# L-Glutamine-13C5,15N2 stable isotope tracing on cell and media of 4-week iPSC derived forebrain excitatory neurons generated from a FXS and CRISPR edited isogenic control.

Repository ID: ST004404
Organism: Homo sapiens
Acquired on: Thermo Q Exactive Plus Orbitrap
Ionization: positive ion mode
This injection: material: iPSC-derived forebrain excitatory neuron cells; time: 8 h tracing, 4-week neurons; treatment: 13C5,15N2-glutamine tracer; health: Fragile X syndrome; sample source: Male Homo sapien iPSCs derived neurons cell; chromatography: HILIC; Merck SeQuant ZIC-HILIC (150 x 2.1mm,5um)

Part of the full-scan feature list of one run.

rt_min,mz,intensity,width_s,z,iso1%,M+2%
0.39,74.097,3.6e6,9,-,-,-
0.49,171.113,2.2e6,15,-,-,-
0.58,114.092,1.2e6,29,-,-,-
0.63,116.071,1.7e6,70,-,-,-
0.66,74.097,3.6e6,12,-,-,-
0.71,88.076,4.3e6,35,-,-,-
0.88,171.113,2.2e6,35,-,-,-
1.00,88.076,4.3e6,13,-,-,-
1.07,237.196,1.2e6,62,1,14,-
1.21,74.097,3.8e6,32,-,-,-
1.46,115.087,1.1e6,46,-,-,-
1.53,88.076,4.2e6,10,-,-,-
1.58,171.113,2.2e6,13,-,-,-
1.60,116.144,1.5e6,33,-,-,-
1.79,116.071,1.6e6,14,-,-,-
1.82,116.144,2.1e6,24,-,-,-
1.84,131.118,2.3e6,86,-,-,-
1.91,98.072,1.8e6,45,1,4,-
1.96,131.118,2.5e6,36,-,-,-
1.96,97.077,1.7e6,49,-,-,-
2.01,393.286,2.5e6,9,1,22,-
2.01,376.259,1.3e6,10,1,23,-
2.08,387.180,1.6e7,11,1,24,3
2.08,404.207,7.5e6,11,1,26,5
2.08,432.238,3.4e6,11,1,32,4
2.08,105.070,1.9e6,11,1,8,-
2.08,267.123,1.0e6,11,1,16,-
2.11,367.132,6.2e7,10,1,18,4
2.13,470.144,6.9e6,10,1,21,5
2.13,389.114,1.6e6,10,1,20,-
2.18,240.181,1.1e6,9,1,8,-
2.22,160.043,3.9e7,9,1,6,4
2.22,335.106,3.7e7,9,1,18,4
2.22,176.071,2.3e7,9,1,11,-
2.22,380.164,1.6e7,10,1,18,3
2.22,357.088,1.5e7,9,1,16,4
2.22,114.038,3.6e6,9,1,5,4
2.22,373.062,2.3e6,9,1,17,9
2.22,352.132,1.5e6,9,1,21,-
2.22,691.187,1.1e6,7,1,47,-
2.30,309.127,2.9e6,9,1,17,4
2.30,130.159,2.2e6,22,-,-,-
2.34,226.180,1.7e6,9,1,14,-
2.39,156.138,1.9e6,10,1,9,-
2.44,114.092,1.6e6,104,-,-,-
2.47,302.196,7.9e6,7,1,16,-
2.47,465.217,4.7e6,7,1,23,-
2.47,456.180,2.1e6,6,1,24,-
2.47,160.075,1.2e6,6,-,-,-
2.49,573.205,2.8e7,7,1,28,8
2.49,192.160,4.2e6,9,1,10,-
2.49,595.187,2.5e6,9,1,27,9
2.49,466.201,2.0e6,6,1,20,-
2.49,353.117,1.5e6,6,1,16,-
2.49,528.180,1.4e6,6,1,40,-
2.49,239.149,1.1e6,7,1,12,-
2.51,515.170,4.8e7,17,1,26,3
2.51,354.145,4.5e6,13,1,20,3
2.51,104.071,1.1e6,93,-,-,-
2.54,171.113,3.5e6,95,-,-,-
2.54,116.071,1.8e6,30,-,-,-
2.54,195.123,1.3e6,14,1,11,-
2.54,111.092,1.1e6,30,-,-,-
2.56,537.152,8.4e6,37,1,27,3
2.56,553.125,1.6e6,33,1,29,13
2.61,88.076,4.5e6,69,-,-,-
2.61,267.145,3.4e6,20,1,13,-
2.63,114.092,3.7e6,16,-,-,-
2.63,171.149,2.9e6,30,-,-,-
2.66,72.081,1.1e6,9,-,-,-
2.68,160.076,3.7e7,16,1,11,1
2.70,255.145,1.7e6,19,1,14,4
2.73,111.092,1.9e6,29,-,-,-
2.80,178.123,2.3e6,52,1,13,-
2.97,123.056,2.5e6,130,-,-,-
3.06,174.055,2.0e6,23,-,-,-
3.06,116.071,1.5e6,4,-,-,-
3.06,127.087,1.2e6,108,-,-,-
3.09,208.154,1.1e6,20,1,12,-
3.11,123.056,8.0e7,6,1,10,-
3.11,355.063,3.2e6,14,1,22,6
3.11,130.159,2.0e6,13,-,-,-
3.11,167.093,1.9e6,4,-,-,-
3.16,146.060,1.5e6,14,-,-,-
3.18,79.022,4.7e6,14,1,2,5
3.18,98.072,2.2e6,6,-,-,-
3.18,124.052,1.4e6,13,1,10,-
3.21,202.180,5.0e6,19,1,12,-
3.21,88.076,4.5e6,13,-,-,-
3.21,116.071,1.9e6,14,-,-,-
3.21,164.082,1.4e6,14,1,12,-
3.23,123.056,1.9e8,13,1,7,-
3.25,171.113,2.5e6,49,-,-,-
3.25,97.040,1.4e6,7,-,-,-
3.28,130.159,2.2e6,36,-,-,-
3.30,127.087,1.4e6,13,1,9,-
3.30,72.081,1.2e6,17,-,-,-
3.32,167.093,2.8e7,11,1,8,-
3.35,88.076,4.5e6,33,-,-,-
3.40,126.066,1.1e6,21,1,6,-
3.42,263.096,5.7e6,19,1,13,5
3.42,116.071,1.6e6,10,-,-,-
3.52,127.087,1.4e6,30,-,-,-
3.56,131.118,3.5e6,70,1,7,-
3.56,113.108,2.5e6,72,-,-,-
3.56,122.072,1.2e6,79,1,7,-
3.56,110.072,1.1e6,56,-,-,-
3.59,97.076,2.8e6,46,-,-,-
3.59,98.072,2.4e6,30,-,-,-
3.59,111.092,2.3e6,77,-,-,-
3.59,112.087,1.6e6,112,-,-,-
3.59,124.087,1.1e6,39,-,-,-
3.71,171.149,3.3e6,150,-,-,-
3.71,146.027,2.9e6,17,1,6,5
3.71,73.077,2.5e6,34,-,-,-
3.71,170.081,1.2e6,14,1,12,-
3.73,72.081,1.4e6,27,-,-,-
3.75,168.066,5.8e7,7,1,10,-
3.75,131.118,3.3e6,7,-,-,-
3.78,113.108,2.4e6,9,-,-,-
3.83,150.055,6.0e7,16,1,0,-
3.83,151.058,5.6e6,16,1,4,-
3.83,73.077,2.2e6,7,-,-,-
3.85,167.082,1.3e6,21,-,-,-
3.85,122.060,1.1e6,11,1,10,-
3.87,88.076,4.5e6,42,-,-,-
3.87,98.072,2.1e6,17,-,-,-
3.90,72.081,1.4e6,44,-,-,-
3.92,116.071,1.6e6,32,-,-,-
3.92,100.112,1.1e6,39,-,-,-
3.94,234.134,1.3e6,30,1,11,-
3.97,74.097,4.9e6,24,-,-,-
3.97,113.108,2.8e6,14,-,-,-
3.97,73.077,2.2e6,11,-,-,-
4.04,73.077,2.2e6,19,-,-,-
4.11,131.118,3.1e6,14,-,-,-
4.11,113.108,2.6e6,14,-,-,-
4.16,335.106,5.0e6,30,1,17,-
4.16,171.113,2.2e6,16,-,-,-
4.16,268.104,1.9e6,17,1,11,-
4.38,305.124,3.3e7,24,1,15,1
4.38,251.069,9.4e6,19,1,8,5
4.40,171.113,2.6e6,20,-,-,-
4.40,242.100,2.2e6,20,1,10,-
4.40,440.148,1.1e6,29,1,21,-
4.42,220.118,5.6e7,20,1,10,1
4.45,74.097,5.7e6,46,-,-,-
4.47,116.071,1.5e6,17,-,-,-
4.49,290.123,3.4e6,17,1,13,14
4.49,202.107,2.1e6,20,-,-,-
4.52,310.128,1.9e7,21,1,15,2
4.52,245.095,1.6e6,21,-,-,-
4.54,328.139,5.0e7,24,1,17,2
4.54,423.206,3.1e6,23,1,23,5
4.59,350.121,3.3e6,26,1,18,-
4.59,166.086,1.5e6,4,-,-,-
4.61,88.076,3.9e6,9,-,-,-
4.61,83.061,1.1e6,60,-,-,-
4.64,100.112,1.2e6,64,-,-,-
4.66,375.098,3.0e6,19,1,22,-
4.66,114.066,1.4e6,16,-,-,-
4.68,72.081,1.5e6,14,-,-,-
4.68,103.055,1.1e6,4,-,-,-
4.68,218.139,1.1e6,17,-,-,-
4.71,160.043,1.8e6,27,-,-,-
4.71,118.065,1.4e6,6,-,-,-
4.73,166.086,1.2e8,4,-,-,-
4.73,353.116,5.4e7,24,1,18,4
4.73,345.087,1.1e6,18,1,26,-
4.76,309.127,6.7e6,20,-,-,-
4.76,144.081,5.1e6,6,-,-,-
4.76,316.136,2.3e6,10,1,12,-
4.76,149.060,1.7e6,6,-,-,-
4.76,237.087,1.6e6,13,-,-,-
4.80,88.076,3.9e6,7,-,-,-
4.83,120.081,2.9e8,14,1,9,-
4.83,144.081,1.1e7,11,1,9,-
4.83,91.055,1.8e6,14,-,-,-
4.85,166.086,4.1e8,13,1,10,-
4.85,103.055,1.7e7,8,1,8,-
4.85,118.065,8.9e6,14,1,8,8
4.85,190.086,4.0e6,13,1,11,-
4.85,149.060,3.7e6,11,1,11,-
4.85,207.113,3.6e6,14,1,14,-
4.85,172.106,3.6e6,13,-,-,-
4.85,131.049,3.1e6,14,-,-,-
4.85,107.049,2.8e6,11,1,8,-
4.85,126.101,2.4e6,13,-,-,-
4.85,167.083,1.6e6,11,-,-,-
4.85,121.078,1.3e6,10,-,-,-
4.94,74.097,5.0e6,6,-,-,-
4.97,294.155,3.2e8,20,1,13,2
4.97,276.144,1.3e8,20,1,13,1
4.97,230.139,4.5e6,20,1,15,-
4.97,258.133,4.4e6,21,1,16,-
4.97,248.149,2.9e6,20,1,16,-
4.97,277.141,1.1e6,18,-,-,-
4.99,330.060,3.7e8,18,1,10,2
4.99,659.112,1.1e7,17,1,26,7
4.99,371.086,5.8e6,18,1,11,-
